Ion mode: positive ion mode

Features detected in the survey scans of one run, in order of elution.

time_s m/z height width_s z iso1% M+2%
361 314.305 1.4e4 3 1 19 -
361 184.073 9.8e3 2 - - -
361 544.576 8.9e3 2 - - -
361 319.195 8.3e3 3 1 18 -
361 589.792 6.4e3 3 1 29 -
361 610.308 5.4e3 3 1 34 31
361 105.109 5.2e3 6 - - -
361 645.282 3.4e3 4 1 30 -
361 558.790 3.4e3 3 - - -
361 562.298 2.9e3 3 2 55 -
361 551.311 2.2e4 2 2 50 -
361 627.295 2.1e4 3 1 65 15
361 313.634 1.5e4 4 2 45 -
361 330.122 1.5e4 4 - - -
361 550.303 1.2e4 2 2 57 -
361 588.312 1.2e4 3 1 39 -
361 531.324 1.1e4 2 - - -
361 459.355 1.0e4 4 - - -
361 372.528 9.3e3 2 3 53 -
361 281.645 8.4e3 3 - - -
361 581.798 7.5e3 3 2 105 -
361 798.976 6.7e3 2 2 96 -
361 240.099 6.6e3 3 - - -
361 279.951 6.1e3 2 - - -
361 626.271 5.7e3 4 - - -
361 283.657 5.4e3 3 - - -
361 507.246 4.6e3 2 - - -
361 619.256 4.6e3 3 1 29 -
361 333.624 4.2e3 4 2 34 -
361 327.079 4.1e3 4 - - -
361 642.245 3.8e3 3 - - -
361 316.608 3.7e3 4 2 37 -
361 688.243 3.3e3 4 - - -
361 802.480 3.2e3 2 - - -
361 548.299 3.2e3 2 - - -
361 543.824 3.1e3 2 - - -
361 287.631 3.1e3 3 - - -
361 367.203 2.9e3 2 3 71 -
361 576.264 2.9e3 3 - - -
362 283.661 5.3e3 3 - - -
362 308.622 4.6e3 3 - - -
362 689.255 3.7e3 4 1 38 -
362 338.114 3.1e3 4 - - -
362 594.260 3.0e3 4 - - -
363 279.092 9.5e3 46 - - -
363 436.282 2.5e4 5 1 19 -
363 364.319 6.1e3 3 1 23 -
363 437.282 4.6e3 3 - - -
363 472.342 3.6e3 3 - - -
364 313.234 4.2e3 9 - - -
364 165.988 3.9e3 4 - - -
364 81.521 1.9e4 113 - - -
364 125.085 3.8e3 6 - - -
365 282.903 3.4e3 4 - - -
365 468.368 3.5e3 3 1 29 -
365 399.769 3.0e3 89 2 48 -
366 386.325 8.6e3 3 1 25 -
366 272.933 6.5e3 25 - - -
366 231.907 4.0e3 10 - - -
366 448.340 2.0e4 3 1 24 4
366 184.002 9.4e3 6 - - -
366 466.292 8.3e3 3 1 21 -
367 605.550 5.0e3 107 - - -
367 371.268 3.9e3 4 2 45 -
367 235.169 1.9e4 3 1 16 -
367 761.580 3.1e3 5 - - -
367 332.330 1.1e4 3 1 25 -
367 232.927 5.4e3 15 - - -
367 335.678 3.1e3 3 - - -
368 504.308 4.2e3 3 1 23 -
368 790.555 3.0e3 17 - - -
368 273.646 1.3e4 4 - - -
368 370.355 6.1e3 17 - - -
368 528.308 4.1e3 3 - - -
368 269.207 3.7e3 3 - - -
368 363.288 3.1e3 4 - - -
368 376.332 5.3e3 3 1 24 -
369 246.623 1.5e4 3 2 26 -
369 476.275 1.2e4 3 1 23 -
369 492.243 7.8e3 3 1 24 -
369 449.196 6.4e3 3 1 21 -
369 546.353 2.0e4 3 1 25 -
369 530.320 8.5e3 4 - - -
369 304.656 4.1e3 3 - - -
369 570.353 1.7e4 3 1 29 -
369 286.310 8.2e3 3 - - -
369 292.655 5.2e3 3 2 34 -
369 506.357 3.8e3 3 - - -
370 494.290 5.9e3 2 2 50 -
370 457.200 5.6e3 3 1 24 -
370 568.339 4.6e3 3 1 35 -
370 268.301 4.1e3 3 - - -
370 592.337 3.9e3 2 - - -
370 147.036 2.8e3 4 - - -
370 457.205 6.0e3 3 1 23 -
370 259.658 5.5e3 2 - - -
370 484.278 4.3e3 3 1 28 -
370 421.339 3.7e3 3 1 22 -
370 597.281 2.4e4 3 1 28 5
370 240.099 2.3e4 3 1 8 -
